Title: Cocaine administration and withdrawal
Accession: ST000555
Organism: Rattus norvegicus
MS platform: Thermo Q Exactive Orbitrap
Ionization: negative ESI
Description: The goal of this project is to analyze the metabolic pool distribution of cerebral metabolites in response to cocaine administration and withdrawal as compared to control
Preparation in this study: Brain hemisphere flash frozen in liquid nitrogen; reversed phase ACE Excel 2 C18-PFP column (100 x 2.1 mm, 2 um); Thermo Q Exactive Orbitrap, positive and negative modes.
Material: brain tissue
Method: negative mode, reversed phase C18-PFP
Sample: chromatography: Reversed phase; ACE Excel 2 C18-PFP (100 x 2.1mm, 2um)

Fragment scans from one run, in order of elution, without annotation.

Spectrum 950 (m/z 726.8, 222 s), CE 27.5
mz = 674.1 | int = 53
mz = 695.9 | int = 95
mz = 696.6 | int = 101
mz = 702.2 | int = 31
mz = 706.8 | int = 183
mz = 707.8 | int = 46
mz = 708.9 | int = 53
mz = 711.2 | int = 1000
mz = 713.1 | int = 47
mz = 715.5 | int = 38

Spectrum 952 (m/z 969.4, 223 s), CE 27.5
mz = 708.5 | int = 56
mz = 717.2 | int = 225
mz = 942.6 | int = 202
mz = 943.4 | int = 64
mz = 948.4 | int = 1000
mz = 949.2 | int = 493
mz = 951.1 | int = 90
mz = 954.1 | int = 228
mz = 954.7 | int = 545
mz = 957.3 | int = 251

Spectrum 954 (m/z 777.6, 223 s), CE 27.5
mz = 716.9 | int = 65
mz = 717.5 | int = 41
mz = 726.1 | int = 164
mz = 727.1 | int = 36
mz = 757.2 | int = 68
mz = 757.8 | int = 172
mz = 762.1 | int = 1000
mz = 763.2 | int = 39
mz = 764.3 | int = 47
mz = 766.5 | int = 69

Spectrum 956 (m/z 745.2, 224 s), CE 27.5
mz = 679.1 | int = 11
mz = 690.3 | int = 22
mz = 723.2 | int = 14
mz = 726.0 | int = 20
mz = 726.8 | int = 24
mz = 727.5 | int = 13
mz = 729.9 | int = 125
mz = 730.6 | int = 27
mz = 733.6 | int = 73
mz = 734.3 | int = 1000

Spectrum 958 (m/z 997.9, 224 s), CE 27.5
mz = 710.0 | int = 85
mz = 719.4 | int = 138
mz = 745.4 | int = 174
mz = 746.1 | int = 197
mz = 765.1 | int = 94
mz = 774.2 | int = 1000
mz = 775.1 | int = 147
mz = 822.6 | int = 87
mz = 831.5 | int = 142
mz = 897.7 | int = 83

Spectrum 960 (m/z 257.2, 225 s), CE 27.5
mz = 195.1 | int = 502
mz = 196.2 | int = 74
mz = 213.2 | int = 11
mz = 239.1 | int = 1000
mz = 240.2 | int = 129

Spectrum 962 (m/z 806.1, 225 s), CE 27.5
mz = 717.3 | int = 17
mz = 726.1 | int = 15
mz = 786.3 | int = 91
mz = 787.1 | int = 39
mz = 790.1 | int = 53
mz = 790.7 | int = 1000
mz = 792.1 | int = 13
mz = 793.0 | int = 24
mz = 795.0 | int = 61

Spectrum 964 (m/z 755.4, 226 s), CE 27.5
mz = 717.1 | int = 42
mz = 726.2 | int = 30
mz = 729.4 | int = 23
mz = 731.3 | int = 24
mz = 735.4 | int = 175
mz = 736.1 | int = 23
mz = 737.5 | int = 29
mz = 739.6 | int = 1000
mz = 740.3 | int = 493
mz = 744.1 | int = 130

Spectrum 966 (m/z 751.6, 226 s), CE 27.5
mz = 516.5 | int = 242
mz = 695.9 | int = 171
mz = 696.6 | int = 230
mz = 706.9 | int = 718
mz = 713.4 | int = 308
mz = 717.9 | int = 1000
mz = 736.0 | int = 997
mz = 736.6 | int = 180
mz = 739.9 | int = 389
mz = 740.8 | int = 189

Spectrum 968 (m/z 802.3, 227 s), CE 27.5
mz = 516.7 | int = 72
mz = 708.7 | int = 93
mz = 757.7 | int = 405
mz = 764.3 | int = 126
mz = 768.8 | int = 1000
mz = 775.6 | int = 169
mz = 776.6 | int = 74
mz = 779.7 | int = 69
mz = 786.7 | int = 303
mz = 791.1 | int = 78

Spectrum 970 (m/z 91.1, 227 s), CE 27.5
mz = 59.0 | int = 57
mz = 71.0 | int = 86
mz = 88.9 | int = 38
mz = 91.1 | int = 1000

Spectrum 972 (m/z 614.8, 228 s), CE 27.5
mz = 423.3 | int = 66
mz = 487.5 | int = 32
mz = 570.6 | int = 60
mz = 577.0 | int = 63
mz = 581.6 | int = 1000
mz = 598.8 | int = 83
mz = 599.5 | int = 494
mz = 601.3 | int = 67
mz = 603.7 | int = 110
mz = 604.7 | int = 26

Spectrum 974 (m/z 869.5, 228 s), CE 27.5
mz = 461.3 | int = 14
mz = 522.5 | int = 25
mz = 528.4 | int = 15
mz = 618.3 | int = 36
mz = 659.4 | int = 50
mz = 694.4 | int = 39
mz = 695.4 | int = 18
mz = 738.5 | int = 1000
mz = 739.4 | int = 347
mz = 825.5 | int = 20

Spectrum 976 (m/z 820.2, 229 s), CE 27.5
mz = 487.3 | int = 187
mz = 702.2 | int = 184
mz = 724.5 | int = 100
mz = 766.1 | int = 60
mz = 769.7 | int = 90
mz = 775.9 | int = 1000
mz = 793.3 | int = 71
mz = 802.1 | int = 247
mz = 804.1 | int = 66
mz = 808.1 | int = 526

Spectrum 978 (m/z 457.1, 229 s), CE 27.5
mz = 311.2 | int = 45
mz = 313.2 | int = 187
mz = 314.3 | int = 42
mz = 343.1 | int = 211
mz = 345.1 | int = 1000
mz = 346.2 | int = 190
mz = 375.2 | int = 565
mz = 376.4 | int = 194
mz = 377.1 | int = 935
mz = 378.2 | int = 201

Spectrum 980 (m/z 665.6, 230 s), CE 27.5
mz = 487.3 | int = 20
mz = 488.0 | int = 21
mz = 600.8 | int = 20
mz = 628.0 | int = 72
mz = 632.4 | int = 1000
mz = 647.5 | int = 21
mz = 649.2 | int = 38
mz = 651.9 | int = 39
mz = 652.6 | int = 23
mz = 654.3 | int = 26

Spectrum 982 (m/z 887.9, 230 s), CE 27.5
mz = 487.3 | int = 352
mz = 800.7 | int = 260
mz = 825.4 | int = 387
mz = 826.2 | int = 300
mz = 837.5 | int = 272
mz = 843.2 | int = 1000
mz = 843.9 | int = 648
mz = 869.5 | int = 352
mz = 870.3 | int = 404
mz = 875.7 | int = 632

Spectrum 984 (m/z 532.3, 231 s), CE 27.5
mz = 248.9 | int = 56
mz = 304.9 | int = 76
mz = 310.5 | int = 1000
mz = 311.4 | int = 61
mz = 320.6 | int = 527
mz = 330.5 | int = 724
mz = 481.2 | int = 78
mz = 487.5 | int = 131
mz = 496.3 | int = 718
mz = 518.8 | int = 59

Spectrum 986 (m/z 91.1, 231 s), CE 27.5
mz = 59.0 | int = 57
mz = 70.9 | int = 96
mz = 89.0 | int = 40
mz = 90.9 | int = 1000

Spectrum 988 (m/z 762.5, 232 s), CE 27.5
mz = 731.8 | int = 106
mz = 736.6 | int = 84
mz = 739.6 | int = 545
mz = 742.4 | int = 128
mz = 743.7 | int = 501
mz = 744.4 | int = 161
mz = 746.1 | int = 103
mz = 747.1 | int = 1000
mz = 750.3 | int = 265
mz = 751.4 | int = 394

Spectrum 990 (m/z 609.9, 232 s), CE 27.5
mz = 587.8 | int = 157
mz = 590.5 | int = 152
mz = 591.6 | int = 337
mz = 594.2 | int = 1000
mz = 595.4 | int = 180
mz = 596.5 | int = 389
mz = 597.2 | int = 972
mz = 598.1 | int = 122
mz = 599.2 | int = 154
mz = 600.1 | int = 288

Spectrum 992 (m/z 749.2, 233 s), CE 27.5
mz = 421.9 | int = 98
mz = 441.9 | int = 95
mz = 648.0 | int = 86
mz = 654.2 | int = 77
mz = 663.1 | int = 1000
mz = 664.0 | int = 144
mz = 664.6 | int = 46
mz = 692.4 | int = 43
mz = 715.1 | int = 156
mz = 737.1 | int = 50

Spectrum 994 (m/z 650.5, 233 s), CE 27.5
mz = 614.3 | int = 55
mz = 628.4 | int = 167
mz = 631.0 | int = 177
mz = 632.1 | int = 348
mz = 634.8 | int = 983
mz = 635.7 | int = 85
mz = 637.3 | int = 1000
mz = 638.5 | int = 386
mz = 639.7 | int = 97
mz = 640.8 | int = 248

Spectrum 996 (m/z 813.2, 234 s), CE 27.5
mz = 746.0 | int = 328
mz = 750.6 | int = 319
mz = 753.6 | int = 237
mz = 757.9 | int = 174
mz = 793.2 | int = 203
mz = 794.3 | int = 333
mz = 796.8 | int = 770
mz = 798.0 | int = 469
mz = 798.8 | int = 195
mz = 801.1 | int = 1000

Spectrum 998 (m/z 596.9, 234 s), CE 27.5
mz = 423.4 | int = 79
mz = 556.0 | int = 48
mz = 563.4 | int = 46
mz = 573.7 | int = 37
mz = 577.3 | int = 63
mz = 578.4 | int = 234
mz = 580.7 | int = 99
mz = 581.6 | int = 138
mz = 584.8 | int = 239
mz = 585.8 | int = 1000

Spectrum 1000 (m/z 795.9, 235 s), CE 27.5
mz = 717.0 | int = 258
mz = 755.2 | int = 328
mz = 755.9 | int = 378
mz = 765.6 | int = 720
mz = 771.3 | int = 376
mz = 775.3 | int = 633
mz = 776.2 | int = 293
mz = 780.1 | int = 1000
mz = 781.5 | int = 903
mz = 786.0 | int = 744

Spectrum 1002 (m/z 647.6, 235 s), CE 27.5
mz = 592.4 | int = 95
mz = 607.0 | int = 336
mz = 610.0 | int = 151
mz = 614.4 | int = 335
mz = 628.2 | int = 224
mz = 629.0 | int = 86
mz = 630.9 | int = 261
mz = 631.9 | int = 133
mz = 635.7 | int = 1000
mz = 636.8 | int = 81

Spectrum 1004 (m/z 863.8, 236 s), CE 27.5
mz = 803.5 | int = 106
mz = 809.3 | int = 141
mz = 819.3 | int = 95
mz = 837.4 | int = 209
mz = 838.1 | int = 267
mz = 841.9 | int = 433
mz = 844.1 | int = 295
mz = 847.4 | int = 367
mz = 848.1 | int = 1000
mz = 853.7 | int = 704

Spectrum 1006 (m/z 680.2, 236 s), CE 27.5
mz = 423.4 | int = 22
mz = 661.8 | int = 90
mz = 664.9 | int = 31
mz = 669.2 | int = 1000
mz = 670.2 | int = 27

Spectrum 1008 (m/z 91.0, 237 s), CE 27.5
mz = 58.9 | int = 42
mz = 71.0 | int = 83
mz = 89.0 | int = 38
mz = 90.9 | int = 1000

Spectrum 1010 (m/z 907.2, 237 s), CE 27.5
mz = 876.5 | int = 216
mz = 882.7 | int = 335
mz = 885.7 | int = 243
mz = 886.9 | int = 402
mz = 891.1 | int = 800
mz = 891.9 | int = 1000
mz = 893.0 | int = 404
mz = 895.1 | int = 187
mz = 896.9 | int = 856
mz = 897.6 | int = 295

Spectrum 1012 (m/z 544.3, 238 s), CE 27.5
mz = 500.1 | int = 18
mz = 519.2 | int = 29
mz = 523.3 | int = 293
mz = 525.8 | int = 122
mz = 526.9 | int = 37
mz = 529.2 | int = 797
mz = 530.5 | int = 27
mz = 532.0 | int = 1000
mz = 534.3 | int = 211
mz = 535.1 | int = 79

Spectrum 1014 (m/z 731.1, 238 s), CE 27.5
mz = 432.1 | int = 68
mz = 631.8 | int = 70
mz = 668.1 | int = 562
mz = 668.7 | int = 365
mz = 671.4 | int = 86
mz = 672.2 | int = 62
mz = 675.6 | int = 1000
mz = 715.9 | int = 234
mz = 718.6 | int = 195
mz = 719.6 | int = 160

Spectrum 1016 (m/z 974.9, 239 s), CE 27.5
mz = 952.7 | int = 189
mz = 953.6 | int = 295
mz = 954.7 | int = 636
mz = 955.5 | int = 214
mz = 958.7 | int = 853
mz = 959.3 | int = 1000
mz = 960.0 | int = 240
mz = 962.6 | int = 179
mz = 964.6 | int = 606
mz = 965.4 | int = 401

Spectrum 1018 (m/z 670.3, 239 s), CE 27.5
mz = 631.1 | int = 371
mz = 634.0 | int = 249
mz = 636.2 | int = 514
mz = 637.4 | int = 552
mz = 643.5 | int = 914
mz = 652.4 | int = 385
mz = 654.8 | int = 439
mz = 657.1 | int = 1000
mz = 660.1 | int = 594
mz = 660.7 | int = 298

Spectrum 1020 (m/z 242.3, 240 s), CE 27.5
mz = 116.0 | int = 19
mz = 181.1 | int = 595
mz = 182.2 | int = 61
mz = 197.1 | int = 31
mz = 198.1 | int = 27
mz = 198.9 | int = 23
mz = 223.1 | int = 41
mz = 224.2 | int = 81
mz = 225.2 | int = 1000
mz = 226.2 | int = 143

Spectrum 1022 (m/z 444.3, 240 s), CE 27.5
mz = 146.0 | int = 145
mz = 225.0 | int = 195
mz = 314.3 | int = 449
mz = 315.2 | int = 577
mz = 382.3 | int = 195
mz = 400.3 | int = 1000
mz = 401.3 | int = 319
mz = 425.3 | int = 121
mz = 426.2 | int = 783
mz = 427.2 | int = 257

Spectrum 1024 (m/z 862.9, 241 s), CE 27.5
mz = 487.4 | int = 144
mz = 766.2 | int = 223
mz = 788.1 | int = 106
mz = 812.4 | int = 159
mz = 817.5 | int = 101
mz = 818.5 | int = 1000
mz = 839.6 | int = 171
mz = 845.0 | int = 214
mz = 847.0 | int = 113
mz = 850.5 | int = 281

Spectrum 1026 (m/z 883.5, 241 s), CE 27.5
mz = 536.4 | int = 35
mz = 542.3 | int = 21
mz = 632.5 | int = 41
mz = 673.7 | int = 40
mz = 674.5 | int = 21
mz = 708.5 | int = 49
mz = 709.5 | int = 20
mz = 752.4 | int = 1000
mz = 753.4 | int = 422
mz = 839.6 | int = 17

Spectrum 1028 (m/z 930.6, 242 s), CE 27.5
mz = 487.3 | int = 128
mz = 843.5 | int = 170
mz = 880.2 | int = 200
mz = 885.7 | int = 290
mz = 886.4 | int = 1000
mz = 889.7 | int = 508
mz = 908.5 | int = 222
mz = 912.3 | int = 251
mz = 913.1 | int = 404
mz = 918.2 | int = 254

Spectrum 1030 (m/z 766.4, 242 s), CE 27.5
mz = 725.8 | int = 440
mz = 735.5 | int = 263
mz = 736.1 | int = 594
mz = 741.7 | int = 479
mz = 742.4 | int = 197
mz = 744.7 | int = 142
mz = 746.2 | int = 435
mz = 750.3 | int = 348
mz = 751.7 | int = 1000
mz = 756.3 | int = 757

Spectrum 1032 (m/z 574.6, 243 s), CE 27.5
mz = 475.9 | int = 10
mz = 529.7 | int = 14
mz = 555.3 | int = 13
mz = 556.1 | int = 17
mz = 557.4 | int = 11
mz = 563.5 | int = 1000

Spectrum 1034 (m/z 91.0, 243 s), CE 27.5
mz = 59.0 | int = 52
mz = 71.0 | int = 71
mz = 89.0 | int = 41
mz = 91.0 | int = 1000

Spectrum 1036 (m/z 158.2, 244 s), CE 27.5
mz = 158.1 | int = 1000

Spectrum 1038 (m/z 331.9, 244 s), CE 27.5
mz = 119.9 | int = 45
mz = 167.2 | int = 45
mz = 211.0 | int = 166
mz = 245.1 | int = 1000
mz = 246.1 | int = 15
mz = 287.0 | int = 23
mz = 288.5 | int = 24
mz = 304.9 | int = 10
mz = 313.2 | int = 42
mz = 315.2 | int = 12

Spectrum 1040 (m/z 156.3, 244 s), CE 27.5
mz = 111.0 | int = 2
mz = 112.9 | int = 1
mz = 122.0 | int = 1
mz = 125.0 | int = 3
mz = 126.0 | int = 1
mz = 126.9 | int = 1
mz = 135.0 | int = 3
mz = 136.0 | int = 1
mz = 156.3 | int = 1000

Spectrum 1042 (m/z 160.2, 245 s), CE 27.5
mz = 159.2 | int = 1000
mz = 160.1 | int = 99

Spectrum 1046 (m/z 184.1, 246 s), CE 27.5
mz = 69.0 | int = 149
mz = 88.9 | int = 909
mz = 100.9 | int = 146
mz = 109.1 | int = 181
mz = 139.0 | int = 1000
mz = 140.1 | int = 132
mz = 155.1 | int = 199
mz = 165.1 | int = 433
mz = 166.2 | int = 137
mz = 166.9 | int = 129

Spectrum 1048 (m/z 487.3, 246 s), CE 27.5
mz = 166.9 | int = 93
mz = 195.1 | int = 59
mz = 298.3 | int = 47
mz = 323.8 | int = 83
mz = 331.3 | int = 72
mz = 381.3 | int = 70
mz = 407.5 | int = 82
mz = 425.4 | int = 49
mz = 442.2 | int = 82
mz = 469.3 | int = 1000

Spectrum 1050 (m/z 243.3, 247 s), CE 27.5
mz = 78.9 | int = 1000
mz = 199.0 | int = 20
mz = 225.1 | int = 13
mz = 226.9 | int = 22

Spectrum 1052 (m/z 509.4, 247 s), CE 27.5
mz = 389.3 | int = 269
mz = 390.3 | int = 73
mz = 447.3 | int = 15
mz = 473.3 | int = 155
mz = 474.2 | int = 48
mz = 491.3 | int = 1000
mz = 492.2 | int = 275

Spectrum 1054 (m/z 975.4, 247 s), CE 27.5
mz = 487.3 | int = 1000
mz = 567.3 | int = 337

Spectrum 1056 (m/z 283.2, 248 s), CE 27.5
mz = 221.2 | int = 1000
mz = 222.3 | int = 130
mz = 239.3 | int = 10
mz = 265.2 | int = 694
mz = 266.1 | int = 81

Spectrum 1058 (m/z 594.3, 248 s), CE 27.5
mz = 478.4 | int = 20
mz = 496.2 | int = 561
mz = 497.3 | int = 136
mz = 514.3 | int = 297
mz = 515.4 | int = 90
mz = 528.2 | int = 27
mz = 575.2 | int = 16
mz = 576.3 | int = 1000
mz = 577.2 | int = 264

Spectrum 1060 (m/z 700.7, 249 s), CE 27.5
mz = 635.5 | int = 15
mz = 656.2 | int = 12
mz = 675.7 | int = 253
mz = 676.4 | int = 369
mz = 680.1 | int = 165
mz = 680.8 | int = 20
mz = 684.5 | int = 36
mz = 685.9 | int = 1000
mz = 686.7 | int = 306
mz = 690.4 | int = 20

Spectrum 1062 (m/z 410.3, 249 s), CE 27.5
mz = 128.0 | int = 173
mz = 281.1 | int = 995
mz = 282.2 | int = 142
mz = 305.3 | int = 16
mz = 347.1 | int = 10
mz = 366.2 | int = 175
mz = 367.2 | int = 60
mz = 380.1 | int = 14
mz = 392.2 | int = 1000
mz = 393.2 | int = 217

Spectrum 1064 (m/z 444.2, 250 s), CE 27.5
mz = 128.0 | int = 350
mz = 146.1 | int = 311
mz = 271.3 | int = 227
mz = 314.3 | int = 187
mz = 315.2 | int = 576
mz = 316.3 | int = 123
mz = 400.2 | int = 649
mz = 401.2 | int = 132
mz = 426.2 | int = 1000
mz = 427.2 | int = 223

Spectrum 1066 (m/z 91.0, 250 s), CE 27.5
mz = 58.9 | int = 48
mz = 71.0 | int = 83
mz = 89.1 | int = 36
mz = 90.9 | int = 1000

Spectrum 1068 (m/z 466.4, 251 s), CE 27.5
mz = 168.0 | int = 964
mz = 299.2 | int = 534
mz = 300.3 | int = 93
mz = 379.3 | int = 98
mz = 404.1 | int = 72
mz = 422.1 | int = 449
mz = 423.1 | int = 105
mz = 447.5 | int = 172
mz = 448.2 | int = 1000
mz = 449.2 | int = 200

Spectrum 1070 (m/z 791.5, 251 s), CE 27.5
mz = 746.4 | int = 15
mz = 756.8 | int = 23
mz = 766.7 | int = 1000
mz = 767.5 | int = 115
mz = 770.5 | int = 52
mz = 771.5 | int = 41
mz = 772.6 | int = 19
mz = 775.5 | int = 49
mz = 776.6 | int = 693
mz = 777.4 | int = 48

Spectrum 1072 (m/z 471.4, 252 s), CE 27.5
mz = 339.3 | int = 91
mz = 352.4 | int = 358
mz = 356.2 | int = 307
mz = 396.3 | int = 1000
mz = 397.4 | int = 218
mz = 409.4 | int = 423
mz = 427.3 | int = 397
mz = 428.3 | int = 122
mz = 453.3 | int = 385
mz = 454.4 | int = 94

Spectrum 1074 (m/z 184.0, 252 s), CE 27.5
mz = 88.9 | int = 526
mz = 93.0 | int = 97
mz = 101.1 | int = 122
mz = 108.9 | int = 237
mz = 124.9 | int = 90
mz = 139.0 | int = 1000
mz = 140.0 | int = 311
mz = 154.0 | int = 125
mz = 165.1 | int = 485
mz = 166.1 | int = 141

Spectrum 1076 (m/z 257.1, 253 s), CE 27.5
mz = 99.0 | int = 107
mz = 127.1 | int = 435
mz = 129.0 | int = 355
mz = 188.9 | int = 63
mz = 194.5 | int = 62
mz = 195.2 | int = 145
mz = 211.2 | int = 399
mz = 213.1 | int = 193
mz = 239.2 | int = 1000
mz = 240.3 | int = 101

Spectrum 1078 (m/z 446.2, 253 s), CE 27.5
mz = 128.0 | int = 200
mz = 146.0 | int = 104
mz = 273.2 | int = 192
mz = 274.2 | int = 39
mz = 317.2 | int = 123
mz = 384.4 | int = 33
mz = 402.3 | int = 459
mz = 403.3 | int = 115
mz = 428.2 | int = 1000
mz = 429.3 | int = 163

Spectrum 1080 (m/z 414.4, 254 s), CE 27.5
mz = 277.3 | int = 112
mz = 321.2 | int = 174
mz = 339.3 | int = 862
mz = 340.3 | int = 227
mz = 352.3 | int = 632
mz = 353.3 | int = 151
mz = 370.3 | int = 495
mz = 371.3 | int = 125
mz = 396.3 | int = 1000
mz = 397.3 | int = 274

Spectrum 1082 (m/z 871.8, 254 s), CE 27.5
mz = 772.3 | int = 348
mz = 782.1 | int = 213
mz = 788.1 | int = 303
mz = 798.1 | int = 225
mz = 846.0 | int = 385
mz = 849.7 | int = 248
mz = 852.0 | int = 644
mz = 852.9 | int = 160
mz = 855.8 | int = 1000
mz = 861.7 | int = 620

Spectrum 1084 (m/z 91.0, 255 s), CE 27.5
mz = 59.0 | int = 42
mz = 70.9 | int = 41
mz = 88.9 | int = 38
mz = 90.9 | int = 1000

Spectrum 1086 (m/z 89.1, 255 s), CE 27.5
mz = 88.3 | int = 111
mz = 88.9 | int = 1000

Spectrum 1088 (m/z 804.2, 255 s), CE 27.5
mz = 763.5 | int = 680
mz = 773.5 | int = 704
mz = 779.1 | int = 234
mz = 779.7 | int = 681
mz = 783.4 | int = 494
mz = 784.3 | int = 239
mz = 788.1 | int = 323
mz = 789.3 | int = 1000
mz = 790.2 | int = 412
mz = 794.2 | int = 537

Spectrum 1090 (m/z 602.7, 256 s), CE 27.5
mz = 591.8 | int = 1000

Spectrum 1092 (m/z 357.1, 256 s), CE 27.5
mz = 277.2 | int = 138
mz = 278.3 | int = 27
mz = 295.2 | int = 25
mz = 313.1 | int = 23
mz = 321.2 | int = 226
mz = 322.3 | int = 47
mz = 339.2 | int = 1000
mz = 340.2 | int = 214

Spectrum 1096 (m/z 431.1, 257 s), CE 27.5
mz = 160.1 | int = 1000
mz = 161.0 | int = 95
mz = 161.7 | int = 51
mz = 214.2 | int = 62
mz = 288.1 | int = 83
mz = 304.1 | int = 378
mz = 387.0 | int = 106
mz = 388.2 | int = 41
mz = 412.6 | int = 69
mz = 413.4 | int = 69

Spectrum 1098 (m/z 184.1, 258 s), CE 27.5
mz = 69.1 | int = 153
mz = 88.9 | int = 860
mz = 96.9 | int = 148
mz = 139.0 | int = 1000
mz = 140.0 | int = 498
mz = 140.8 | int = 272
mz = 153.1 | int = 126
mz = 165.0 | int = 968
mz = 166.1 | int = 106
mz = 167.1 | int = 273

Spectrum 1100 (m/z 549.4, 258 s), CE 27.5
mz = 233.2 | int = 31
mz = 305.2 | int = 19
mz = 415.3 | int = 25
mz = 463.4 | int = 1000
mz = 464.5 | int = 261
mz = 487.4 | int = 677
mz = 488.5 | int = 166
mz = 505.3 | int = 28
mz = 531.4 | int = 486
mz = 532.4 | int = 131

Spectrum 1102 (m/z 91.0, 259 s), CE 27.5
mz = 59.0 | int = 39
mz = 71.0 | int = 49
mz = 89.0 | int = 36
mz = 90.9 | int = 1000

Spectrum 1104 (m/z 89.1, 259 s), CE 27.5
mz = 88.0 | int = 76
mz = 88.9 | int = 1000

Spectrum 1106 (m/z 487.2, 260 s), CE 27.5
mz = 177.2 | int = 166
mz = 361.1 | int = 1000
mz = 383.4 | int = 165
mz = 425.1 | int = 250
mz = 442.0 | int = 458
mz = 443.1 | int = 380
mz = 457.3 | int = 209
mz = 464.5 | int = 245
mz = 468.3 | int = 637
mz = 469.3 | int = 306

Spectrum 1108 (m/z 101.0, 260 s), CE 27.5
mz = 56.9 | int = 127
mz = 82.9 | int = 21
mz = 100.8 | int = 1000

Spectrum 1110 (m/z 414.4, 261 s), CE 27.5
mz = 277.3 | int = 81
mz = 321.3 | int = 122
mz = 339.2 | int = 482
mz = 352.4 | int = 322
mz = 353.3 | int = 95
mz = 357.3 | int = 84
mz = 370.2 | int = 361
mz = 371.4 | int = 78
mz = 396.2 | int = 1000
mz = 397.2 | int = 195

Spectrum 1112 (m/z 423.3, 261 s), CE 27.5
mz = 154.2 | int = 421
mz = 341.2 | int = 170
mz = 344.0 | int = 181
mz = 378.1 | int = 359
mz = 379.1 | int = 457
mz = 380.1 | int = 176
mz = 391.1 | int = 205
mz = 392.4 | int = 212
mz = 404.1 | int = 209
mz = 405.2 | int = 1000

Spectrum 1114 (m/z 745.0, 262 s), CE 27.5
mz = 307.3 | int = 17
mz = 697.2 | int = 37
mz = 699.6 | int = 55
mz = 700.8 | int = 18
mz = 703.8 | int = 60
mz = 709.5 | int = 28
mz = 710.3 | int = 41
mz = 719.4 | int = 16
mz = 735.0 | int = 1000
mz = 735.9 | int = 109

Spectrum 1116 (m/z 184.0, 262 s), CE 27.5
mz = 89.0 | int = 550
mz = 101.0 | int = 238
mz = 108.9 | int = 212
mz = 125.1 | int = 130
mz = 138.9 | int = 1000
mz = 140.0 | int = 189
mz = 141.0 | int = 216
mz = 154.9 | int = 386
mz = 164.9 | int = 899
mz = 166.0 | int = 195

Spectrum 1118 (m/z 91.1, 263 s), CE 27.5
mz = 59.0 | int = 46
mz = 70.9 | int = 50
mz = 89.0 | int = 37
mz = 91.0 | int = 1000

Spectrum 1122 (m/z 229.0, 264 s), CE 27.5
mz = 111.1 | int = 1000
mz = 141.2 | int = 12
mz = 155.0 | int = 51
mz = 167.0 | int = 33
mz = 172.9 | int = 22
mz = 184.8 | int = 173
mz = 188.9 | int = 144
mz = 210.2 | int = 29
mz = 211.1 | int = 36
mz = 214.1 | int = 12

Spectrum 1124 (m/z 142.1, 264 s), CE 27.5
mz = 58.1 | int = 15
mz = 71.0 | int = 28
mz = 83.8 | int = 11
mz = 98.9 | int = 16
mz = 100.9 | int = 42
mz = 113.0 | int = 23
mz = 123.0 | int = 11
mz = 127.1 | int = 38
mz = 132.9 | int = 15
mz = 142.2 | int = 1000

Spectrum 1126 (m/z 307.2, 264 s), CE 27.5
mz = 233.1 | int = 52
mz = 245.1 | int = 38
mz = 257.3 | int = 26
mz = 259.1 | int = 1000
mz = 260.1 | int = 135
mz = 261.2 | int = 967
mz = 262.2 | int = 189
mz = 263.0 | int = 280
mz = 279.0 | int = 81
mz = 289.2 | int = 61

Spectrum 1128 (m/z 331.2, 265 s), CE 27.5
mz = 162.0 | int = 825
mz = 162.9 | int = 58
mz = 243.2 | int = 270
mz = 244.2 | int = 55
mz = 269.2 | int = 513
mz = 270.2 | int = 96
mz = 287.1 | int = 1000
mz = 288.2 | int = 160
mz = 313.2 | int = 454
mz = 314.3 | int = 84

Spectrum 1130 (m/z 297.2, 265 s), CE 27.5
mz = 209.8 | int = 21
mz = 228.8 | int = 11
mz = 235.2 | int = 1000
mz = 236.2 | int = 145
mz = 253.2 | int = 42
mz = 278.2 | int = 89
mz = 279.1 | int = 604
mz = 280.4 | int = 87
mz = 281.3 | int = 10
mz = 282.0 | int = 13

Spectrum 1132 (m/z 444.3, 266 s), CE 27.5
mz = 128.1 | int = 715
mz = 146.0 | int = 822
mz = 271.1 | int = 434
mz = 314.2 | int = 178
mz = 315.1 | int = 725
mz = 316.1 | int = 196
mz = 400.3 | int = 715
mz = 401.3 | int = 152
mz = 426.3 | int = 1000
mz = 427.4 | int = 353

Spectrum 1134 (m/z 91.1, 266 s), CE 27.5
mz = 59.0 | int = 45
mz = 61.0 | int = 1
mz = 70.9 | int = 53
mz = 74.9 | int = 2
mz = 89.1 | int = 27
mz = 90.8 | int = 1000

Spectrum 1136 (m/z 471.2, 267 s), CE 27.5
mz = 154.0 | int = 206
mz = 341.2 | int = 369
mz = 409.3 | int = 212
mz = 426.0 | int = 387
mz = 427.6 | int = 492
mz = 438.4 | int = 184
mz = 440.2 | int = 192
mz = 451.0 | int = 194
mz = 452.3 | int = 611
mz = 453.5 | int = 1000

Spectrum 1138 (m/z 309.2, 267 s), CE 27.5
mz = 139.0 | int = 14
mz = 177.1 | int = 13
mz = 247.2 | int = 1000
mz = 248.2 | int = 149
mz = 265.1 | int = 36
mz = 291.1 | int = 583
mz = 292.2 | int = 89

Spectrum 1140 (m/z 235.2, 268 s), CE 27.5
mz = 78.9 | int = 1000
mz = 165.0 | int = 31
mz = 189.2 | int = 34
mz = 191.0 | int = 186
mz = 199.2 | int = 39
mz = 212.8 | int = 114
mz = 215.5 | int = 35
mz = 217.1 | int = 69
mz = 219.0 | int = 43
mz = 220.2 | int = 377

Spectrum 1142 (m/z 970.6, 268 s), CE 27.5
mz = 890.6 | int = 14
mz = 902.4 | int = 20
mz = 907.1 | int = 14
mz = 926.9 | int = 19
mz = 933.6 | int = 23
mz = 938.2 | int = 14
mz = 944.4 | int = 30
mz = 949.2 | int = 47
mz = 953.2 | int = 1000
mz = 955.2 | int = 21

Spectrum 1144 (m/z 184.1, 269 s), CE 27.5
mz = 56.8 | int = 96
mz = 88.9 | int = 735
mz = 100.9 | int = 184
mz = 124.8 | int = 110
mz = 139.0 | int = 1000
mz = 140.0 | int = 352
mz = 141.0 | int = 346
mz = 155.1 | int = 123
mz = 165.1 | int = 544
mz = 168.4 | int = 99

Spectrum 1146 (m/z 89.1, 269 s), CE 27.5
mz = 88.0 | int = 77
mz = 88.9 | int = 1000

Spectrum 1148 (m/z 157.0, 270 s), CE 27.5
mz = 99.0 | int = 11
mz = 100.9 | int = 7
mz = 111.0 | int = 20
mz = 113.1 | int = 86
mz = 125.9 | int = 7
mz = 138.3 | int = 16
mz = 139.0 | int = 39
mz = 157.0 | int = 1000

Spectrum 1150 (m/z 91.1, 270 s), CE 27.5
mz = 58.9 | int = 62
mz = 71.0 | int = 79
mz = 73.0 | int = 1
mz = 89.0 | int = 32
mz = 90.8 | int = 1000

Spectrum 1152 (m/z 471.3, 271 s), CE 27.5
mz = 154.0 | int = 35
mz = 195.1 | int = 32
mz = 319.1 | int = 39
mz = 406.7 | int = 63
mz = 426.4 | int = 92
mz = 427.2 | int = 99
mz = 448.4 | int = 76
mz = 452.3 | int = 87
mz = 453.4 | int = 1000
mz = 454.3 | int = 149

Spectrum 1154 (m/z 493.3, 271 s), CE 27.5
mz = 373.2 | int = 345
mz = 374.4 | int = 95
mz = 446.2 | int = 24
mz = 449.3 | int = 53
mz = 457.2 | int = 91
mz = 458.3 | int = 29
mz = 475.2 | int = 1000
mz = 476.3 | int = 320
mz = 492.9 | int = 47
